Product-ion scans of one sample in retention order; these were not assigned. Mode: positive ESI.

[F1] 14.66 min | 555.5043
235.0232 (34), 300.2713 (16), 301.0532 (17), 317.0528 (17), 327.0991 (44), 345.1077 (24), 371.2298 (18), 385.1477 (18), 399.2406 (19), 423.1979 (27), 429.2298 (20), 469.0219 (20), 509.2794 (18), 511.2362 (85), 512.1875 (26), 521.0221 (21), 525.0418 (31), 526.1039 (18), 537.3912 (100), 538.5543 (17), 539.0128 (30), 546.6469 (20)

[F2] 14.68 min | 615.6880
215.0218 (46), 271.0217 (23), 293.2560 (33), 294.0270 (24), 303.1346 (46), 331.2301 (34), 335.2563 (23), 345.2340 (26), 359.1860 (73), 359.3500 (27), 360.1801 (63), 377.3154 (26), 378.3116 (71), 489.3175 (47), 555.3486 (35), 557.4177 (100), 570.1469 (22), 571.1474 (21), 578.6207 (33), 583.3577 (27), 597.2255 (34), 597.4515 (30)

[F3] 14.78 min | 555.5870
235.0179 (19), 297.1779 (20), 298.2073 (18), 299.0721 (28), 310.2424 (28), 327.1024 (44), 357.2313 (28), 371.2394 (35), 423.1622 (19), 425.2405 (36), 465.1247 (26), 467.2297 (19), 483.1772 (28), 497.3872 (23), 511.1554 (100), 524.9505 (22), 536.1183 (19), 536.3604 (31), 537.3239 (75), 538.8562 (49), 539.1242 (32), 539.4137 (45)

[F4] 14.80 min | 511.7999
177.0794 (12), 256.1663 (74), 257.2094 (17), 283.1422 (100), 284.2899 (30), 311.1729 (13), 327.1189 (17), 343.0987 (18), 371.1595 (12), 377.2254 (32), 379.2288 (13), 425.0741 (12), 441.0672 (12), 456.9894 (23), 465.2546 (26), 467.2234 (32), 469.0767 (30), 481.1932 (15), 484.9716 (12), 494.3867 (21), 495.2464 (33), 507.3001 (12)

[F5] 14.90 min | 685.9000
214.1597 (17), 303.0283 (13), 410.2326 (26), 411.1344 (15), 414.9936 (13), 427.2051 (18), 513.2333 (24), 529.1495 (18), 597.2255 (13), 599.2169 (63), 600.2424 (34), 609.3466 (17), 615.2510 (18), 616.3541 (16), 640.3028 (100), 641.2262 (22), 665.3569 (19), 666.2017 (20), 666.6602 (61), 667.5551 (29), 668.3289 (28), 683.3639 (52)

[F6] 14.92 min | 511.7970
256.2422 (100), 283.1458 (82), 284.1689 (42), 303.1093 (24), 311.2986 (17), 327.1060 (43), 343.0029 (24), 423.2531 (53), 449.0258 (17), 465.2560 (78), 466.2558 (17), 466.4886 (16), 467.1979 (99), 468.1594 (19), 469.0804 (26), 484.9744 (17), 488.9006 (19), 493.2383 (56), 494.3253 (36), 494.9471 (17), 495.2316 (79), 507.2557 (18)

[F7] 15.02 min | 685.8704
196.0855 (7), 214.0042 (13), 381.0219 (8), 463.2098 (10), 493.1156 (11), 505.3346 (9), 513.1528 (6), 515.3069 (10), 545.7098 (14), 599.2120 (18), 611.1782 (7), 616.3830 (10), 625.0845 (7), 637.7726 (7), 640.2946 (100), 666.6685 (47), 667.5865 (14), 668.2231 (14), 668.4384 (14), 669.0950 (9), 669.4023 (9), 683.3506 (8)

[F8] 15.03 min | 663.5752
218.0432 (3), 336.2101 (11), 337.1743 (3), 354.1342 (1), 449.2401 (4), 450.2588 (2), 495.2335 (37), 496.3086 (17), 497.2538 (3), 549.2427 (11), 549.4762 (1), 550.2654 (4), 551.2837 (91), 551.8262 (2), 552.2952 (36), 553.0679 (1), 553.2916 (2), 607.3087 (100), 608.3113 (34), 609.3760 (2)

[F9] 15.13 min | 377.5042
155.1380 (7), 157.0784 (10), 183.0839 (9), 197.0724 (12), 211.1070 (7), 213.1698 (13), 223.0718 (6), 237.1509 (10), 251.1382 (45), 252.1396 (13), 253.1927 (24), 265.1539 (7), 269.2007 (10), 279.1677 (8), 283.1826 (11), 293.1760 (100), 294.1957 (20), 297.2149 (14), 307.1887 (18), 308.1802 (6), 311.1622 (6), 335.2049 (6)

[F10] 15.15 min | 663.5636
218.0188 (7), 336.1519 (53), 337.1035 (11), 354.1149 (4), 405.1805 (3), 449.2719 (14), 450.1598 (3), 489.2440 (5), 490.3694 (3), 495.2872 (31), 496.2555 (17), 497.2446 (4), 549.2606 (72), 550.2603 (24), 551.2729 (94), 551.7780 (3), 552.2839 (32), 606.7142 (2), 607.2934 (100), 607.7133 (3), 608.3057 (29), 608.7319 (3)

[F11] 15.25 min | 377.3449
151.0885 (32), 163.1989 (11), 183.1164 (18), 197.1156 (11), 223.1240 (8), 225.1670 (9), 227.1298 (13), 231.1795 (25), 237.1207 (8), 251.1403 (84), 252.1315 (14), 253.1835 (25), 269.2377 (11), 283.2155 (22), 293.1954 (100), 294.2095 (21), 297.2198 (17), 307.2091 (29), 339.2818 (27), 340.2558 (13), 357.2408 (49), 358.2438 (9)

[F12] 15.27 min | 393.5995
173.0907 (3), 199.0837 (7), 211.1069 (7), 223.1508 (3), 225.1393 (4), 239.1697 (3), 241.1677 (2), 249.1526 (3), 251.1785 (6), 253.1298 (4), 265.1783 (3), 267.1731 (20), 268.1426 (100), 269.1279 (39), 270.1429 (3), 283.1709 (3), 291.2100 (4), 309.1726 (5), 323.2601 (3), 335.2502 (11), 336.2216 (3), 375.2809 (4)

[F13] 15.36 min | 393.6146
134.0355 (3), 171.1054 (4), 173.1149 (3), 199.0949 (10), 211.1286 (9), 213.0555 (4), 225.1435 (4), 227.1640 (4), 241.2001 (4), 251.1661 (9), 265.0807 (3), 267.1560 (23), 268.1448 (100), 269.1655 (45), 270.1793 (4), 291.1995 (5), 297.2286 (3), 309.1768 (8), 323.1728 (4), 335.2278 (14), 336.2380 (6), 375.2986 (5)

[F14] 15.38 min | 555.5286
221.1233 (41), 294.2092 (57), 295.1469 (41), 298.3702 (95), 299.1837 (66), 303.1031 (41), 327.0920 (41), 327.2740 (70), 347.1242 (74), 371.2066 (52), 456.0033 (37), 493.1658 (38), 494.1898 (45), 509.3960 (100), 511.1674 (95), 512.2252 (87), 535.4625 (44), 536.3228 (71), 537.2003 (53), 538.3030 (77), 538.9778 (74), 539.4489 (75)

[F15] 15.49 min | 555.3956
220.8348 (12), 287.9957 (15), 298.2001 (13), 313.1336 (17), 327.1736 (30), 347.0944 (15), 399.1154 (16), 406.1882 (13), 427.2923 (20), 449.1578 (23), 467.3248 (13), 493.2014 (21), 497.4088 (14), 509.2659 (25), 511.1839 (100), 512.1432 (22), 528.2592 (13), 535.4348 (25), 537.2052 (26), 539.0286 (17), 551.2783 (17), 553.0864 (19)

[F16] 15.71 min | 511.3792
256.1973 (43), 283.1140 (54), 327.1031 (25), 343.0693 (57), 345.2055 (20), 369.0920 (18), 369.6783 (29), 371.2233 (21), 385.2913 (29), 387.3123 (46), 405.2220 (21), 421.2445 (21), 442.1005 (22), 447.2377 (18), 451.1052 (18), 465.2039 (24), 466.2605 (26), 467.2622 (100), 491.2316 (39), 493.1206 (33), 494.5129 (33), 495.2338 (81)

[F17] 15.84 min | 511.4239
256.2712 (20), 283.1413 (100), 303.1049 (38), 327.1839 (75), 343.1010 (81), 344.7774 (17), 345.1272 (19), 357.0568 (20), 369.1594 (38), 371.1725 (33), 397.2926 (27), 405.2098 (16), 425.1250 (18), 425.9867 (21), 465.1144 (50), 465.2925 (25), 466.1058 (20), 467.1807 (67), 493.1001 (23), 493.3385 (24), 494.3426 (19), 495.3283 (19)

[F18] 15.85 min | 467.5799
149.1188 (14), 173.0445 (16), 195.0803 (15), 201.1479 (15), 214.9896 (14), 239.0714 (59), 259.0514 (34), 283.1341 (58), 299.8801 (24), 311.0807 (28), 354.9796 (31), 409.3736 (14), 421.2932 (52), 423.1097 (52), 425.0998 (13), 447.3384 (14), 449.2818 (100), 450.3142 (23), 451.2653 (34), 452.3121 (13), 463.2397 (17), 465.4841 (19)

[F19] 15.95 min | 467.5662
175.1042 (23), 214.9825 (33), 239.0722 (100), 240.2258 (26), 283.1552 (39), 284.1573 (26), 300.6761 (22), 311.0341 (24), 353.3032 (33), 355.0707 (57), 374.0507 (19), 383.2153 (22), 383.8479 (20), 394.9926 (25), 409.4072 (37), 420.2717 (30), 421.1803 (70), 421.3820 (41), 423.2056 (96), 449.2751 (74), 450.2396 (37), 451.2928 (47)

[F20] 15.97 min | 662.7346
218.0927 (12), 236.1126 (2), 336.1492 (77), 337.1479 (17), 338.1536 (3), 354.1414 (9), 405.2478 (3), 449.2578 (32), 450.2084 (7), 467.2142 (3), 481.2264 (2), 489.2813 (2), 495.2607 (4), 511.2525 (4), 512.1715 (2), 533.2150 (5), 535.2118 (2), 543.4109 (3), 549.2536 (100), 550.2252 (23), 551.1993 (6), 644.3494 (2)

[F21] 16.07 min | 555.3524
288.0815 (17), 296.3281 (24), 297.3438 (21), 298.3018 (22), 311.1989 (15), 313.1361 (37), 315.2287 (27), 327.1593 (43), 347.1482 (17), 371.0663 (23), 373.0279 (17), 385.6836 (16), 423.0438 (23), 449.2269 (23), 487.0912 (21), 492.9907 (15), 511.1912 (100), 526.1046 (16), 535.6005 (40), 536.4951 (23), 537.4849 (39), 539.2708 (32)

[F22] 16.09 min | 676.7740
218.0562 (15), 232.1028 (6), 336.1303 (81), 337.1168 (16), 338.1918 (7), 350.1708 (48), 351.1797 (10), 354.1791 (15), 368.2281 (6), 449.2400 (17), 463.2491 (22), 464.2196 (8), 510.0072 (3), 549.2872 (41), 550.2778 (10), 551.2941 (4), 563.2490 (100), 564.2201 (20), 565.2661 (6), 601.4811 (4), 641.0646 (19), 642.0530 (5)

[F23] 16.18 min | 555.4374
258.9915 (24), 296.2699 (71), 297.3116 (32), 313.1169 (31), 314.3076 (36), 315.3174 (21), 327.1777 (63), 347.1050 (21), 371.2148 (78), 387.0325 (23), 405.1015 (28), 467.1649 (35), 511.2414 (100), 535.2971 (30), 535.6331 (78), 536.5291 (29), 537.1275 (34), 539.0316 (24), 539.3900 (36), 550.6266 (45), 551.2752 (69), 553.4271 (51)

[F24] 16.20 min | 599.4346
307.1199 (10), 358.9702 (8), 371.1494 (21), 423.1512 (9), 433.2617 (100), 443.2270 (13), 449.2047 (18), 467.3584 (13), 493.2928 (18), 511.3428 (24), 513.3118 (9), 537.2593 (18), 553.3666 (11), 555.2783 (67), 556.2645 (21), 579.4641 (10), 581.0796 (12), 582.5134 (12), 583.3464 (18), 595.3646 (36), 596.3044 (9), 597.3201 (45)

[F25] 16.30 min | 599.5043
261.0538 (10), 273.1469 (15), 279.0753 (10), 344.1782 (10), 358.1469 (9), 371.1683 (13), 394.8641 (13), 423.0316 (9), 427.4599 (15), 433.2476 (83), 467.1301 (15), 488.3657 (11), 493.2791 (10), 494.2095 (10), 511.2259 (27), 513.1467 (11), 526.4624 (9), 537.1296 (17), 555.1996 (100), 556.3025 (21), 581.1072 (10), 583.3189 (18)

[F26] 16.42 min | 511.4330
227.0842 (16), 283.1599 (53), 284.0236 (19), 303.1229 (16), 327.1141 (23), 342.8566 (19), 343.1320 (100), 361.1219 (31), 371.1280 (31), 373.1372 (28), 377.2019 (17), 379.0822 (19), 425.0765 (27), 447.2289 (18), 455.3984 (14), 465.0258 (20), 465.2491 (31), 466.3176 (29), 467.1332 (99), 493.2397 (41), 495.2814 (76), 509.6053 (14)

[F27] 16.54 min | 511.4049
170.9170 (11), 256.1538 (13), 283.1096 (100), 284.0977 (11), 296.2903 (17), 299.2093 (10), 327.1960 (45), 343.0859 (32), 345.0891 (21), 371.0896 (12), 383.0739 (11), 413.6786 (11), 442.1391 (11), 449.0074 (13), 450.2095 (13), 467.2672 (23), 467.4520 (11), 493.3121 (29), 494.5185 (20), 494.8716 (23), 495.0821 (12), 495.3868 (42)

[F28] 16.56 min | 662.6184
218.0860 (13), 236.0769 (3), 336.1325 (92), 337.1325 (15), 338.0910 (3), 354.1640 (7), 449.2412 (31), 450.1543 (6), 463.1832 (2), 467.2744 (2), 477.1682 (2), 481.1967 (2), 489.3446 (2), 495.1708 (2), 533.2867 (3), 534.1724 (2), 543.3311 (6), 549.2354 (100), 550.2537 (17), 551.2319 (6), 563.0824 (2), 644.3980 (1)

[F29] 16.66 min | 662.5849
218.0580 (8), 219.1400 (2), 236.0280 (4), 336.1179 (99), 337.1624 (19), 338.1220 (3), 352.2097 (2), 354.1475 (8), 449.2217 (42), 450.2556 (8), 451.1918 (2), 477.2892 (2), 495.2985 (2), 505.3005 (2), 533.2405 (3), 543.3312 (4), 544.3278 (3), 549.2396 (100), 550.2642 (26), 551.2672 (9), 603.3292 (2), 619.2492 (2)

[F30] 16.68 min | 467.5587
149.1091 (27), 161.1173 (25), 177.1074 (18), 200.1471 (19), 203.1565 (15), 239.0712 (100), 259.1039 (57), 262.2417 (14), 283.0784 (77), 293.2232 (18), 332.1937 (32), 339.0798 (18), 355.0557 (45), 387.4297 (14), 397.2937 (15), 401.1232 (14), 409.1477 (16), 421.3715 (53), 422.2267 (27), 423.1476 (45), 449.2329 (37), 451.3170 (38)

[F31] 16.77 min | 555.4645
280.8493 (15), 283.1782 (12), 299.0845 (13), 327.1553 (44), 367.0137 (14), 371.1981 (46), 385.8210 (12), 405.1952 (12), 413.1233 (15), 428.1364 (37), 429.2714 (19), 449.1389 (17), 467.0991 (23), 493.2586 (23), 494.4824 (21), 509.2948 (24), 511.2003 (100), 512.2935 (28), 525.0962 (15), 536.2891 (21), 537.2113 (20), 538.3052 (18)

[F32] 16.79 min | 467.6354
133.1176 (14), 161.1743 (13), 203.1674 (17), 239.0987 (59), 257.1472 (14), 259.0655 (77), 283.1747 (53), 299.1124 (18), 309.0255 (14), 311.0529 (19), 317.1261 (20), 354.9838 (35), 385.2216 (21), 410.3034 (15), 421.3236 (100), 423.1965 (42), 424.1498 (15), 448.9264 (17), 449.2747 (26), 450.4246 (38), 451.2877 (59), 463.2036 (16)

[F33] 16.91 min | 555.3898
243.0990 (19), 297.0853 (13), 298.3624 (15), 313.0345 (42), 327.1973 (35), 328.2749 (15), 361.1414 (13), 371.1952 (58), 379.1253 (13), 387.1335 (31), 388.7013 (17), 423.1856 (30), 427.1596 (19), 449.1598 (24), 466.1783 (13), 471.1024 (29), 480.2718 (20), 493.1232 (25), 511.2059 (100), 512.1606 (34), 539.0601 (36), 553.2402 (13)

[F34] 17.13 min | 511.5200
177.1272 (16), 271.1486 (100), 272.1325 (16), 283.0977 (40), 284.2449 (10), 303.0298 (12), 324.2593 (11), 327.1170 (28), 340.7405 (9), 343.0187 (20), 344.1556 (11), 371.0359 (10), 371.2812 (12), 385.3038 (11), 443.2881 (9), 465.3120 (27), 467.1473 (45), 468.1119 (11), 469.1998 (9), 479.3385 (9), 480.4315 (10), 494.2089 (9)

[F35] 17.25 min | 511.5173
228.0220 (9), 271.2200 (100), 272.1509 (10), 283.1276 (58), 303.1176 (11), 317.1393 (10), 327.1566 (48), 343.1677 (45), 361.2343 (9), 371.0008 (12), 379.1584 (12), 424.7916 (10), 443.2039 (10), 465.2288 (25), 467.2304 (48), 468.1238 (9), 470.3663 (11), 487.3878 (10), 493.2612 (27), 495.0905 (21), 495.3213 (42), 496.1788 (9)

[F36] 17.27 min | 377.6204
143.0732 (8), 157.0764 (8), 183.1117 (8), 195.0490 (11), 199.1361 (9), 211.1158 (7), 213.0914 (10), 225.1312 (8), 227.1524 (8), 237.0986 (8), 251.1542 (40), 252.0649 (9), 253.1427 (36), 265.1335 (8), 269.1876 (7), 279.1388 (11), 283.2398 (15), 293.1874 (100), 294.2048 (14), 297.2034 (14), 307.2011 (25), 335.1923 (11)

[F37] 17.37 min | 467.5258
133.0353 (25), 161.0790 (34), 187.1633 (34), 215.0780 (22), 217.2053 (22), 239.0335 (100), 243.9272 (24), 282.7429 (28), 283.1332 (77), 299.8213 (26), 315.1613 (28), 353.2556 (28), 355.1719 (39), 390.8233 (29), 409.3298 (40), 410.2487 (22), 421.1996 (96), 423.0771 (28), 423.7456 (21), 439.3040 (26), 450.3491 (23), 451.1916 (28)

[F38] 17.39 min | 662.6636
196.1225 (3), 218.0505 (9), 219.0167 (4), 236.0523 (5), 336.1252 (100), 337.1248 (19), 338.1746 (2), 354.1209 (8), 449.2061 (27), 450.2090 (8), 467.3100 (2), 489.2149 (2), 511.2032 (4), 533.2394 (3), 535.2030 (3), 543.3766 (4), 544.4377 (2), 549.2566 (100), 550.2866 (22), 551.2616 (5), 562.3008 (3), 577.2382 (2)

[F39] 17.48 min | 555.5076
185.0666 (14), 222.0478 (12), 292.0219 (17), 298.2462 (17), 311.2283 (14), 324.3342 (12), 371.1135 (30), 389.1133 (13), 406.2260 (12), 425.9933 (14), 449.2837 (17), 467.2348 (15), 467.4429 (16), 493.2100 (17), 510.9057 (16), 511.2312 (100), 512.1333 (13), 532.2406 (12), 537.1951 (13), 537.5088 (16), 538.9382 (24), 553.2283 (22)

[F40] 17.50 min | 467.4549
239.0783 (83), 243.1082 (22), 259.1229 (38), 268.9620 (23), 283.1468 (43), 299.9464 (39), 311.0182 (29), 327.1616 (30), 355.0278 (24), 381.0199 (22), 412.2924 (21), 421.2399 (72), 422.2752 (29), 423.2259 (100), 425.2587 (23), 448.3456 (23), 449.0581 (37), 449.2977 (31), 451.3345 (87), 463.3455 (22), 464.8215 (26), 465.1981 (25)

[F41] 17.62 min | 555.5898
257.1391 (18), 298.2489 (21), 305.1636 (25), 347.1245 (28), 371.1422 (40), 379.1632 (33), 423.0055 (23), 423.1954 (19), 436.4905 (24), 470.4282 (23), 478.3030 (22), 488.8867 (22), 493.0555 (21), 495.2880 (29), 511.2068 (100), 521.5201 (18), 536.1995 (18), 537.1003 (34), 537.3706 (20), 538.2314 (18), 539.1775 (42), 550.6270 (34)

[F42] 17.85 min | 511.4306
283.1367 (62), 284.3396 (46), 286.8976 (34), 301.1410 (34), 327.1644 (67), 358.9594 (34), 377.3262 (41), 379.0729 (35), 383.7311 (33), 403.3344 (35), 412.8657 (54), 423.1331 (33), 467.2715 (84), 469.2021 (68), 483.6799 (42), 488.5864 (34), 488.9704 (48), 490.8178 (51), 493.1148 (100), 493.7634 (38), 494.4321 (36), 509.3050 (33)

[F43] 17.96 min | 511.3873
256.2410 (31), 283.2506 (63), 288.8520 (25), 317.1469 (22), 327.1455 (44), 384.1043 (24), 422.6678 (21), 449.2210 (26), 467.2131 (100), 468.1322 (31), 469.1181 (31), 471.0691 (31), 476.2111 (25), 479.9655 (24), 483.4905 (28), 489.2622 (23), 490.3684 (32), 492.5849 (22), 493.2872 (69), 499.8135 (40), 502.2240 (22), 503.3386 (25)

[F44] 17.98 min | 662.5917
196.0537 (3), 218.0307 (8), 219.0627 (2), 236.1279 (4), 336.1371 (89), 337.1320 (12), 338.1221 (2), 354.2046 (9), 376.1763 (2), 449.2591 (29), 450.2271 (7), 495.2021 (4), 549.2645 (100), 550.2563 (21), 551.2805 (11), 552.2293 (3), 607.3141 (6), 609.6293 (2), 618.3126 (2), 642.4601 (2), 651.3942 (4), 651.5623 (2)

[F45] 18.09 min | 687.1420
196.1128 (19), 300.2500 (28), 428.3727 (78), 429.3438 (45), 430.3039 (14), 535.0888 (19), 581.2423 (17), 599.2401 (27), 625.2104 (15), 640.3381 (100), 641.3029 (40), 643.2988 (55), 663.4854 (26), 665.3029 (16), 666.5930 (20), 666.8417 (16), 667.5739 (34), 668.2799 (85), 668.7020 (19), 669.4304 (19), 673.2407 (13), 676.3224 (16)

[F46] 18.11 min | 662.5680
197.1203 (2), 218.0530 (9), 218.9899 (2), 236.0809 (4), 336.1592 (90), 337.1304 (13), 338.1476 (4), 354.1500 (6), 449.2157 (26), 450.2829 (6), 467.2770 (4), 495.2165 (6), 535.1760 (4), 544.3153 (2), 549.2765 (100), 550.2545 (19), 551.2535 (16), 607.2242 (5), 638.0549 (3), 643.3052 (2), 644.8041 (3), 660.3466 (2)

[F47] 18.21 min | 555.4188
221.9499 (30), 222.9906 (14), 235.0220 (17), 258.9727 (15), 261.1013 (13), 298.1451 (27), 319.9824 (12), 410.0843 (18), 482.5235 (15), 486.4595 (12), 511.1112 (43), 512.1156 (19), 513.0894 (14), 516.7381 (20), 523.1520 (12), 524.9878 (43), 525.9481 (26), 531.7531 (14), 538.9883 (100), 539.1910 (14), 545.0083 (25), 547.3344 (15)

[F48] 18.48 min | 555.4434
222.0690 (28), 362.8642 (44), 449.1888 (25), 491.2314 (38), 493.0780 (28), 499.4287 (45), 504.1001 (61), 509.1558 (30), 511.1512 (46), 512.1191 (41), 524.9965 (38), 525.9620 (71), 530.8513 (25), 531.3853 (26), 533.4585 (57), 535.0956 (28), 537.4811 (100), 538.9196 (62), 539.1689 (38), 544.5776 (23), 546.4304 (43), 547.3514 (40)

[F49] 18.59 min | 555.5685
361.8694 (32), 362.8495 (28), 411.9926 (32), 458.2420 (25), 467.2907 (31), 492.8448 (40), 493.1807 (31), 493.8344 (59), 510.7465 (26), 511.1721 (100), 512.1094 (25), 515.2052 (43), 521.8679 (27), 524.7422 (43), 526.1078 (28), 536.4283 (35), 538.2687 (46), 539.0280 (46), 540.1880 (49), 540.8904 (29), 546.6303 (29), 547.5011 (41)

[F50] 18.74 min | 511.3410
435.7741 (52), 449.2392 (45), 452.7747 (84), 457.7405 (41), 462.2763 (44), 467.1821 (44), 471.7997 (52), 481.6717 (46), 482.4341 (47), 483.1746 (40), 485.3205 (39), 488.1602 (61), 491.7885 (100), 492.6026 (46), 494.3842 (59), 494.5862 (44), 496.5944 (52), 498.5330 (40), 498.8365 (79), 499.4585 (57), 501.2060 (47), 504.0915 (55)

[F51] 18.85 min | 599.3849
317.0276 (53), 405.1850 (56), 467.1443 (44), 478.5853 (38), 493.1528 (45), 501.2807 (36), 515.0844 (41), 525.5955 (43), 531.5894 (39), 534.2141 (55), 537.2375 (57), 540.0635 (39), 553.3371 (41), 553.8441 (38), 554.6002 (37), 555.1473 (100), 568.3030 (37), 571.2102 (37), 580.2821 (91), 581.2119 (73), 581.8190 (54), 588.7655 (62)

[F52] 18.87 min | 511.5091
335.2173 (40), 405.9812 (40), 418.6968 (50), 425.0391 (41), 452.1169 (66), 456.7300 (38), 469.9673 (81), 470.9436 (57), 486.5769 (65), 486.9172 (49), 489.9583 (54), 490.6741 (40), 491.1825 (67), 491.7685 (44), 492.3457 (62), 493.0920 (71), 493.6703 (100), 494.3560 (37), 495.7933 (62), 502.2980 (66), 503.2635 (66), 504.3150 (78)

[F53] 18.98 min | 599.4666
347.2316 (15), 404.1213 (16), 405.0652 (15), 467.1656 (17), 495.5201 (18), 500.0382 (16), 511.1502 (43), 524.6780 (16), 525.4846 (26), 535.0186 (17), 536.8933 (18), 537.1548 (20), 538.2350 (16), 552.9432 (24), 553.5587 (15), 555.2081 (100), 556.1627 (19), 557.3286 (22), 569.3971 (18), 576.4821 (17), 581.2493 (25), 597.2581 (19)

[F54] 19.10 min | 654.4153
186.0293 (14), 196.0952 (100), 197.2040 (12), 210.0893 (96), 214.1535 (36), 215.0481 (6), 228.1331 (13), 427.1568 (10), 441.2511 (27), 442.2629 (10), 445.1789 (7), 526.2427 (13), 527.2964 (30), 541.2558 (35), 542.2261 (7), 570.8655 (6), 589.9225 (8), 596.5492 (10), 607.5994 (7), 608.6713 (7), 626.3327 (15), 638.4285 (7)

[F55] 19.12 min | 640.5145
181.0587 (4), 186.0624 (4), 196.0843 (100), 197.0804 (7), 198.1156 (4), 214.0713 (42), 215.1893 (4), 314.1282 (7), 413.0950 (3), 413.8638 (4), 427.2028 (36), 456.0825 (4), 527.2580 (44), 528.2958 (9), 529.1765 (8), 532.9601 (4), 546.6528 (4), 609.4594 (6), 611.6263 (5), 612.2595 (25), 613.3379 (5), 622.2516 (19)

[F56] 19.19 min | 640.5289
196.1319 (100), 197.1542 (18), 211.1155 (6), 214.0970 (97), 215.0564 (8), 315.0269 (8), 414.1976 (6), 415.1439 (8), 427.2666 (48), 428.0255 (12), 428.3001 (8), 445.1939 (9), 527.1842 (25), 527.3740 (12), 528.3045 (12), 556.6475 (5), 593.4908 (8), 612.3624 (20), 614.9288 (6), 622.2377 (14), 623.2921 (13), 631.6780 (8)

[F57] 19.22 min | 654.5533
186.1100 (13), 196.0459 (100), 210.1453 (91), 211.1038 (6), 214.0615 (48), 215.1355 (12), 228.0582 (25), 314.0937 (14), 428.2418 (8), 440.8315 (10), 441.2805 (18), 446.0221 (8), 458.9025 (9), 527.2159 (33), 541.2596 (45), 542.0838 (8), 542.2996 (12), 555.8358 (6), 614.7719 (8), 625.9276 (10), 626.1212 (8), 626.3117 (9)

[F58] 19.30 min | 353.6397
165.0300 (70), 166.0583 (8), 183.0109 (3), 214.9603 (100), 216.0140 (11), 216.9510 (22), 284.9907 (89), 286.0285 (8), 287.0139 (34), 292.9933 (4), 311.0703 (5), 313.0385 (4), 320.9186 (21), 322.0124 (5), 323.0317 (10), 323.9905 (3), 324.9339 (3), 330.6675 (3), 331.1649 (5), 334.9448 (4), 338.1037 (5), 343.3657 (4)

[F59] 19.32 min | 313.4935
109.0978 (69), 123.0871 (100), 137.0451 (15), 207.1788 (14), 211.8653 (19), 220.1785 (38), 225.8965 (13), 229.2409 (15), 239.1527 (35), 248.9895 (19), 253.8260 (15), 257.2647 (40), 267.0841 (16), 284.6859 (13), 286.9348 (21), 289.6992 (32), 290.7712 (16), 291.8962 (18), 295.2730 (42), 296.2266 (74), 296.7439 (43), 297.7715 (23)

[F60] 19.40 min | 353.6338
165.0422 (57), 214.9932 (100), 215.8626 (12), 216.9258 (28), 244.9280 (4), 285.0171 (92), 285.8917 (10), 286.1548 (4), 286.9439 (15), 292.9757 (4), 294.8475 (3), 309.8348 (3), 311.0668 (6), 320.9950 (18), 323.0519 (11), 324.0742 (4), 324.9294 (4), 331.7872 (4), 334.1040 (6), 334.8711 (4), 337.2267 (3), 344.0843 (5)

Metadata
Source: Fungi
Acquired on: amaZon X
Preparation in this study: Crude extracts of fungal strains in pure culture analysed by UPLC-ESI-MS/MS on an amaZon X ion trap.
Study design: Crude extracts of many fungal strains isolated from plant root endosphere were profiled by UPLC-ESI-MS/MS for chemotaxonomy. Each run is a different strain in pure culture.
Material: crude extract of pure fungal culture
Method: UPLC-ESI-MS/MS, amaZon X
Setting: root endosphere isolate
Data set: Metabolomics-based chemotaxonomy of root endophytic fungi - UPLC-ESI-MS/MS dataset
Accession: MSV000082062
